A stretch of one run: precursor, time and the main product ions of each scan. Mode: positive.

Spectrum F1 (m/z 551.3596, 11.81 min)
173.1602:233 / 186.1826:220 / 266.0896:403 / 346.0724:211 / 362.3885:228 / 418.4319:215 / 467.3983:206 / 481.4940:999 / 482.4947:269 / 486.0091:233 / 492.7980:228 / 508.7905:251 / 514.5659:206 / 519.1007:220

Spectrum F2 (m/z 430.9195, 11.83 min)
91.0197:159 / 159.0392:191 / 162.0815:66 / 167.1076:77 / 227.0601:999 / 228.0583:74 / 251.3147:60 / 265.2368:59 / 266.0934:62 / 271.2720:74 / 288.1266:66 / 309.3356:71 / 371.4047:71 / 429.3692:154

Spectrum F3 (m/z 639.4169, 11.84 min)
108.1301:469 / 122.1539:294 / 159.0401:260 / 170.8729:227 / 199.1879:473 / 201.0494:237 / 227.0619:516 / 434.1031:256 / 476.1845:232 / 569.5826:999 / 570.5911:402 / 574.6165:251 / 637.4425:241 / 637.7313:241

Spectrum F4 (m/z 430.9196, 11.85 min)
133.1430:53 / 159.0392:176 / 161.0439:52 / 227.0595:999 / 227.1053:49 / 228.0639:50 / 243.2320:72 / 259.2053:56 / 308.9644:47 / 321.0119:49 / 363.1065:60 / 365.1030:47 / 416.4630:51 / 428.4394:52

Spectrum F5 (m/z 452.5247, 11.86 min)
130.0487:965 / 182.9802:583 / 267.1009:982 / 385.3658:649 / 393.3951:600 / 393.4266:982 / 394.4200:699 / 419.4461:600 / 419.9491:999 / 444.0767:616 / 449.4185:683 / 449.4669:649 / 450.9580:632

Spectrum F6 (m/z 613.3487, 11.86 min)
121.0474:753 / 198.0768:934 / 209.1457:901 / 215.2032:852 / 217.2141:950 / 221.1842:688 / 227.0492:721 / 307.0498:786 / 363.8222:901 / 511.6165:721 / 569.5737:705 / 581.5756:705 / 611.4805:999 / 611.7412:950

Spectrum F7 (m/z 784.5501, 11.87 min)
107.1238:64 / 108.1313:105 / 122.1548:999 / 123.1587:271 / 227.0588:151 / 274.3330:70 / 452.3795:66 / 515.2115:66 / 533.8079:60 / 596.3201:91 / 663.7589:61 / 663.8051:76 / 730.3159:66 / 781.9067:66

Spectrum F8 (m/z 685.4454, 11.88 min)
159.0410:105 / 227.0571:121 / 363.1069:71 / 496.5052:59 / 664.7810:82 / 683.7642:999

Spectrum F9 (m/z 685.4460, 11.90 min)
664.7770:149 / 683.7662:999

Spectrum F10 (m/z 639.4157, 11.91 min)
108.1303:257 / 131.0384:311 / 216.2328:251 / 227.0615:676 / 228.0666:461 / 287.2897:263 / 475.4515:335 / 480.8842:329 / 483.5421:365 / 513.5511:251 / 553.5686:299 / 569.5852:999 / 570.5954:371 / 571.5959:251

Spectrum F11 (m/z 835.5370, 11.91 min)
159.0392:115 / 173.1608:999 / 174.1664:86 / 227.0600:391 / 243.0681:70 / 363.1007:97 / 431.1215:88 / 567.1611:176 / 685.7744:78 / 686.7657:67 / 703.2014:191 / 771.2377:83 / 771.8564:160 / 833.9033:76

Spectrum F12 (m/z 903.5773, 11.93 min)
460.4476:362 / 492.4881:421 / 493.4943:129 / 505.4666:199 / 519.4894:463 / 520.4977:999 / 521.5001:343 / 548.5411:159 / 575.5424:148 / 593.5604:190 / 606.5759:633 / 607.5805:247 / 635.5913:199 / 886.9860:271

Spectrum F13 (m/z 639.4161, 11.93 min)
109.1346:587 / 159.0436:999 / 301.3226:525 / 335.1759:443 / 347.3333:422 / 363.1031:484 / 533.6390:495 / 547.5430:505 / 569.5828:639 / 609.5391:433 / 610.5618:464 / 636.6649:464 / 637.6955:721 / 637.7403:958

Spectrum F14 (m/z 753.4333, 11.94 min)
94.1100:205 / 165.0888:84 / 227.0615:341 / 351.1205:87 / 419.9569:103 / 553.6249:84 / 585.3663:95 / 606.2015:106 / 683.7651:87 / 685.7669:999 / 686.7653:486 / 687.7729:272 / 712.7546:111 / 751.8354:102

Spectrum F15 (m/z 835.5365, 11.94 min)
159.0388:122 / 171.1466:128 / 173.1616:999 / 174.1642:144 / 227.0592:541 / 321.0269:102 / 363.1028:145 / 431.1249:169 / 499.1414:100 / 567.1589:186 / 635.1838:191 / 703.2056:92 / 704.2301:109 / 771.8361:101

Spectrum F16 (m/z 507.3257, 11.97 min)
130.0468:505 / 151.1710:527 / 171.1427:449 / 227.0601:494 / 302.3352:763 / 369.0209:550 / 437.4444:684 / 441.5149:449 / 459.4368:516 / 464.4857:494 / 466.7261:999 / 493.4641:471 / 504.5806:482 / 505.6062:741

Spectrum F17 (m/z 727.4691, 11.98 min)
685.7665:999 / 686.7708:460 / 687.7725:118

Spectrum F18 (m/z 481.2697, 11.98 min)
159.0396:896 / 199.1348:688 / 227.0583:597 / 243.3008:532 / 268.1925:519 / 311.3718:584 / 329.3047:597 / 359.3070:662 / 419.4251:558 / 437.1909:714 / 441.5190:623 / 442.5184:999 / 463.4948:662 / 479.5373:610

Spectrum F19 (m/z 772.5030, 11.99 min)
108.1320:500 / 130.0467:168 / 159.0407:419 / 227.0591:999 / 266.0964:225 / 302.3661:117 / 363.1017:276 / 431.1223:519 / 499.1407:285 / 501.1528:142 / 567.1713:193 / 597.6832:113 / 630.8212:128 / 635.1794:195

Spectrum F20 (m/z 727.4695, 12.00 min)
227.0592:24 / 252.9972:22 / 321.0157:26 / 525.0828:27 / 541.1464:24 / 685.7664:999 / 685.8987:33 / 686.6430:34 / 686.7687:630 / 686.9495:23 / 687.7731:147 / 688.7721:35 / 689.7662:23 / 725.8953:22

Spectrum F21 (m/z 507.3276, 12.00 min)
121.1198:571 / 133.0512:449 / 177.9979:561 / 200.2007:449 / 205.1831:510 / 230.2311:479 / 249.0727:540 / 266.0999:938 / 287.2824:520 / 303.1208:449 / 421.4349:489 / 437.3651:999 / 437.4420:765 / 505.5803:673

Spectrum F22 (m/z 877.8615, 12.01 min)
108.1219:116 / 159.1222:108 / 215.2191:100 / 217.2091:999 / 218.2156:97 / 219.2140:182 / 227.0605:189 / 265.0715:97 / 266.0933:145 / 591.1592:93 / 742.2371:145 / 811.8449:180 / 812.0290:95 / 874.1571:99

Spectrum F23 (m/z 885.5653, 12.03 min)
213.2247:444 / 227.0593:999 / 271.1046:618 / 363.0955:420 / 431.1224:587 / 459.0600:452 / 459.4397:539 / 473.4628:452 / 494.8037:952 / 516.5000:412 / 549.2338:404 / 815.8772:682 / 816.8902:412 / 825.9177:404

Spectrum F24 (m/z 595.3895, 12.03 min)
143.1417:289 / 155.1469:365 / 159.0379:758 / 227.0589:999 / 252.9942:475 / 288.2785:303 / 363.1000:537 / 494.3918:317 / 525.5314:703 / 526.5417:496 / 550.8026:399 / 557.5557:296 / 593.6469:434 / 593.7559:455

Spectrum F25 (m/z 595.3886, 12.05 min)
159.0390:456 / 218.2272:308 / 227.0603:463 / 296.1491:358 / 375.3717:321 / 513.4725:302 / 525.5400:999 / 526.5281:315 / 528.5628:351 / 564.1127:290 / 588.1946:339 / 592.6818:364 / 593.6582:382 / 593.7120:308

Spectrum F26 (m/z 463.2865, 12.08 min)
125.0334:331 / 153.9544:344 / 154.9415:331 / 159.0420:324 / 184.9815:310 / 220.2087:290 / 227.0599:999 / 266.0939:284 / 305.7577:317 / 325.2209:351 / 393.4008:978 / 415.4484:284 / 455.0520:378 / 460.4938:371

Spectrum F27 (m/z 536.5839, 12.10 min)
130.0210:258 / 227.0049:420 / 266.0256:999 / 363.0094:166 / 430.9984:145 / 432.0264:122 / 453.8991:241 / 484.4988:120 / 495.6558:132 / 533.5966:147 / 534.4678:231 / 534.5960:139 / 534.6883:157 / 534.7256:151

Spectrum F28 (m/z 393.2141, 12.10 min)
159.0009:864 / 216.9718:315 / 227.0035:999 / 251.0718:300 / 318.8422:383 / 323.2433:353 / 390.8224:293

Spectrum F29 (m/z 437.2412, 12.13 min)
165.0484:562 / 203.1795:587 / 222.0789:737 / 227.0079:562 / 233.0987:562 / 252.9402:524 / 253.9301:549 / 268.0293:500 / 311.2521:524 / 320.9414:487 / 326.8018:512 / 434.3950:974 / 434.8524:637 / 435.3829:999

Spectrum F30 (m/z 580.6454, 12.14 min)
227.0053:191 / 393.2683:99 / 395.4265:122 / 396.9796:99 / 410.2921:95 / 454.3510:109 / 456.4238:103 / 492.6761:139 / 524.7314:120 / 536.7030:999 / 537.6664:97 / 537.7073:353 / 577.4724:139 / 578.7437:151

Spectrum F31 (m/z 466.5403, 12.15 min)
159.0409:186 / 195.1872:191 / 198.0651:216 / 227.0627:478 / 228.0640:203 / 266.0886:868 / 380.3093:237 / 395.3553:203 / 400.8725:186 / 401.3868:212 / 463.5106:538 / 463.9977:999 / 464.3207:186 / 464.7485:191

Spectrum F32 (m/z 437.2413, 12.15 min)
149.0937:942 / 159.0365:697 / 166.0897:791 / 204.0892:791 / 217.1786:829 / 217.2079:999 / 227.0578:679 / 266.0831:679 / 276.0267:829 / 315.2557:716 / 371.3788:735 / 397.1981:679 / 435.4293:961 / 435.5052:810

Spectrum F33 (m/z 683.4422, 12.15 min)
173.1624:619 / 184.9754:469 / 207.1321:450 / 227.0600:999 / 403.1596:469 / 419.4088:849 / 431.5219:469 / 520.8048:450 / 552.5834:539 / 613.6425:659 / 638.6682:459 / 667.5380:459 / 680.6714:619 / 680.8221:459

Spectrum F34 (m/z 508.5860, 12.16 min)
189.1767:537 / 198.0681:548 / 227.0591:752 / 305.1296:505 / 374.4196:505 / 381.3699:580 / 437.4488:752 / 438.4522:516 / 460.4324:623 / 478.5105:526 / 505.5249:655 / 506.4809:537 / 506.8138:999 / 507.0331:580

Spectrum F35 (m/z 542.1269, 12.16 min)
92.1001:767 / 227.0605:958 / 298.2254:671 / 305.0468:616 / 305.1268:616 / 315.1143:629 / 418.3535:643 / 505.0939:684 / 506.3542:726 / 507.5487:657 / 538.8499:999 / 539.5186:657 / 539.5904:767 / 539.8434:698

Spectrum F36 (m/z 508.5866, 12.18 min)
159.0421:284 / 169.0358:323 / 185.1819:313 / 199.2529:255 / 287.1008:260 / 304.0891:255 / 381.3714:240 / 441.4764:338 / 441.5119:411 / 475.5123:255 / 478.8041:313 / 479.4621:260 / 506.8075:480 / 508.5803:999

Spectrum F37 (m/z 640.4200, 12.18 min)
108.1351:496 / 130.0512:999 / 235.2455:412 / 240.0236:404 / 266.0902:610 / 363.0961:519 / 557.5195:603 / 569.5793:702 / 570.6207:389 / 571.5817:412 / 573.6110:465 / 637.6566:564 / 638.5398:511 / 638.7684:534

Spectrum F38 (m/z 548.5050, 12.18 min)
205.2034:311 / 227.0661:703 / 331.3309:318 / 421.0918:326 / 481.4915:999 / 481.5480:377 / 482.5033:533 / 503.4926:422 / 510.7534:303 / 512.5591:333 / 529.6390:326 / 545.6818:311 / 546.6363:370 / 546.6739:637

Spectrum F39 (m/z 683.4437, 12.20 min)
147.1375:677 / 199.1854:632 / 227.0619:999 / 266.0876:586 / 299.3379:597 / 338.3870:574 / 353.2946:655 / 431.1193:804 / 458.0762:574 / 498.8870:597 / 522.8417:655 / 663.7554:655 / 664.8068:620 / 680.7790:563

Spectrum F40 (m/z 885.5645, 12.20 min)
227.0587:999 / 363.0983:400 / 466.7659:245 / 494.8037:461 / 575.5308:432 / 577.5582:257 / 592.5562:387 / 593.5582:481 / 594.5602:302 / 609.5752:277 / 815.9077:453 / 825.9376:343 / 826.9446:224 / 883.2815:237

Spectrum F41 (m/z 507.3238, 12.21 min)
112.1098:191 / 165.0836:203 / 232.2050:195 / 239.0160:207 / 364.3699:199 / 437.4476:999 / 441.5359:244 / 504.5344:280 / 504.5678:215 / 504.6036:207 / 504.7530:459 / 505.5316:268 / 505.5816:207 / 505.7715:227

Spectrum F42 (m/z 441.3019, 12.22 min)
91.0144:205 / 198.0681:217 / 227.0618:589 / 266.0847:255 / 303.9804:217 / 308.1268:196 / 377.4072:259 / 406.4182:238 / 406.9081:247 / 438.4464:999 / 438.7120:414 / 439.4341:560 / 439.4858:426 / 439.5263:226

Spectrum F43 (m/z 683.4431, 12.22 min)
91.0201:486 / 94.1093:431 / 201.0434:477 / 227.0579:798 / 321.0279:504 / 431.1264:458 / 465.7547:477 / 510.7966:431 / 547.4758:431 / 597.6253:422 / 613.6352:999 / 614.6299:623 / 664.7697:660 / 681.4899:413

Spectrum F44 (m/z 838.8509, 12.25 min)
159.0422:155 / 173.1613:92 / 227.0596:999 / 228.0625:86 / 278.0811:63 / 363.0929:209 / 431.1207:189 / 433.1280:66 / 499.1385:106 / 567.1588:193 / 635.1901:114 / 703.2031:418 / 704.1985:95 / 771.2114:73

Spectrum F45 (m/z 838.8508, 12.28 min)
159.0386:263 / 223.0865:97 / 227.0599:999 / 266.0918:121 / 363.0981:376 / 431.1200:374 / 499.1438:144 / 567.1623:231 / 635.1805:202 / 703.1991:240 / 771.2418:142 / 772.1248:102 / 772.8714:100 / 835.8842:94

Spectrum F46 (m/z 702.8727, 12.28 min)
159.0397:672 / 227.0598:992 / 228.0614:258 / 233.0886:99 / 362.3283:93 / 363.1017:314 / 364.0990:140 / 431.1192:999 / 499.1396:261 / 567.1629:118 / 570.5966:121 / 635.1808:164 / 699.7611:92 / 701.0697:114

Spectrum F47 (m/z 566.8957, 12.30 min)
159.0398:362 / 227.0616:939 / 228.0618:79 / 229.0703:78 / 266.0894:133 / 295.0842:487 / 363.1030:999 / 364.1012:70 / 365.1053:77 / 431.1231:583 / 432.1297:108 / 499.1401:77 / 564.6151:84 / 564.9178:74

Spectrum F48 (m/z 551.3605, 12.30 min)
156.1499:279 / 215.2016:274 / 266.0917:252 / 287.2794:258 / 481.4967:999 / 498.1113:301 / 506.8398:306 / 510.4901:269 / 535.8369:258 / 548.7254:333 / 548.8400:365 / 549.5314:274 / 549.6017:424 / 549.7269:344

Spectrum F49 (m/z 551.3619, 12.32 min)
136.1743:194 / 191.1845:198 / 198.2092:194 / 266.1040:236 / 292.3023:194 / 310.8264:194 / 357.4045:205 / 453.0293:194 / 467.4599:213 / 481.4934:999 / 482.4940:341 / 492.7529:232 / 512.5509:236 / 548.7734:217

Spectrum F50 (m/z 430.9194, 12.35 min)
103.0897:21 / 159.0417:105 / 227.0608:999 / 228.0626:42 / 229.0627:37 / 246.1909:24 / 295.0808:49 / 362.3586:20 / 363.1012:32 / 415.4568:39 / 428.4810:24

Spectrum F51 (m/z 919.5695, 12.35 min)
227.0595:453 / 431.1235:217 / 503.4821:659 / 504.4874:294 / 537.5058:373 / 565.5150:598 / 591.5292:302 / 607.5399:247 / 677.6181:195 / 683.6003:203 / 857.9376:340 / 859.9391:200 / 903.0008:195 / 917.9857:999

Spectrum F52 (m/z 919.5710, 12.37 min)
159.0054:189 / 227.0075:213 / 503.3644:246 / 504.3640:253 / 537.3828:161 / 597.3889:176 / 607.3890:181 / 683.4537:437 / 813.7682:152 / 814.7286:237 / 815.7427:168 / 831.7540:155 / 858.7438:152 / 917.7668:999

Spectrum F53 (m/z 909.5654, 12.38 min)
227.0069:575 / 363.0157:247 / 475.3568:187 / 494.6824:266 / 517.3770:356 / 575.4007:289 / 576.4052:191 / 577.4108:467 / 662.4680:536 / 663.4702:776 / 771.0412:218 / 905.7905:999 / 906.7966:447 / 907.8043:166

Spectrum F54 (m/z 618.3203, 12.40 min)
299.0964:109 / 315.1338:999 / 316.1353:164 / 317.1304:435 / 333.1476:475 / 334.1515:152 / 335.1469:291 / 521.3492:639 / 522.3521:251 / 523.3521:248 / 577.4271:629 / 578.4288:184 / 579.4257:370 / 580.4327:119

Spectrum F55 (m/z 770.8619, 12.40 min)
100.1000:92 / 159.0026:190 / 213.1569:97 / 227.0061:999 / 266.0281:159 / 290.1769:82 / 363.0153:342 / 431.0165:239 / 432.0191:128 / 499.0190:231 / 567.0295:239 / 612.5668:92 / 703.0356:139 / 737.1734:85

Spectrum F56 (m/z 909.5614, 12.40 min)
159.0022:212 / 227.0062:613 / 431.0186:191 / 516.3746:246 / 517.3815:222 / 575.4005:170 / 576.4089:627 / 577.4134:326 / 661.4602:247 / 662.4643:555 / 663.4702:467 / 664.4738:278 / 905.7916:999 / 906.7943:372

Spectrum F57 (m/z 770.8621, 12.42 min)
130.0172:109 / 159.0018:586 / 211.2593:120 / 227.0055:999 / 232.9558:131 / 266.0247:118 / 363.0104:395 / 431.0139:393 / 499.0194:775 / 557.1105:107 / 567.0238:519 / 635.0334:146 / 672.1114:120 / 768.6730:151

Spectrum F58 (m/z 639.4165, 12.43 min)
93.0028:374 / 227.0023:389 / 266.0260:366 / 301.2446:427 / 361.8232:427 / 363.0080:404 / 433.0320:351 / 492.6670:534 / 555.9413:427 / 567.4567:358 / 569.4513:801 / 570.4497:999 / 603.0334:358 / 608.5205:473

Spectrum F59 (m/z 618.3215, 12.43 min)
315.1307:999 / 316.1300:215 / 317.1276:393 / 333.1470:305 / 335.1416:211 / 343.1415:149 / 521.3470:595 / 522.3444:231 / 523.3478:215 / 524.3556:226 / 577.4238:731 / 578.4236:268 / 579.4216:341 / 615.4938:248

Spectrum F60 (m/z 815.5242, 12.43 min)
216.0181:335 / 227.0040:999 / 266.0321:328 / 272.2232:442 / 325.1378:409 / 431.0199:389 / 446.9140:369 / 499.0274:449 / 517.0446:389 / 745.6168:483 / 811.6653:395 / 812.6489:630 / 813.6541:643 / 813.6921:362

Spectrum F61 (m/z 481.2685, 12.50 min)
191.0919:745 / 240.2654:592 / 410.9320:898 / 441.2914:999

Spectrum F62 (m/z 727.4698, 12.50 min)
120.9892:84 / 226.9500:203 / 282.0475:79 / 413.2471:74 / 420.8804:68 / 463.2454:76 / 495.5533:76 / 567.2549:74 / 576.9232:88 / 597.3461:71 / 657.3740:111 / 659.3297:70 / 685.4379:192 / 727.4604:999

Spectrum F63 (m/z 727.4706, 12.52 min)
158.9638:89 / 193.0806:88 / 209.0365:123 / 226.9562:188 / 247.1006:102 / 288.1169:88 / 430.9234:170 / 571.8939:112 / 574.4098:93 / 612.4060:112 / 657.3663:132 / 685.4508:117 / 708.1841:88 / 727.4705:999

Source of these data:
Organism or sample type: Cyanobacteria
MS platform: maXis
Preparation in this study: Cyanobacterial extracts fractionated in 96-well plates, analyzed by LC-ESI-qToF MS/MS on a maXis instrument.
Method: LC-ESI-qToF MS/MS, maXis
Study: Cyanobacteria
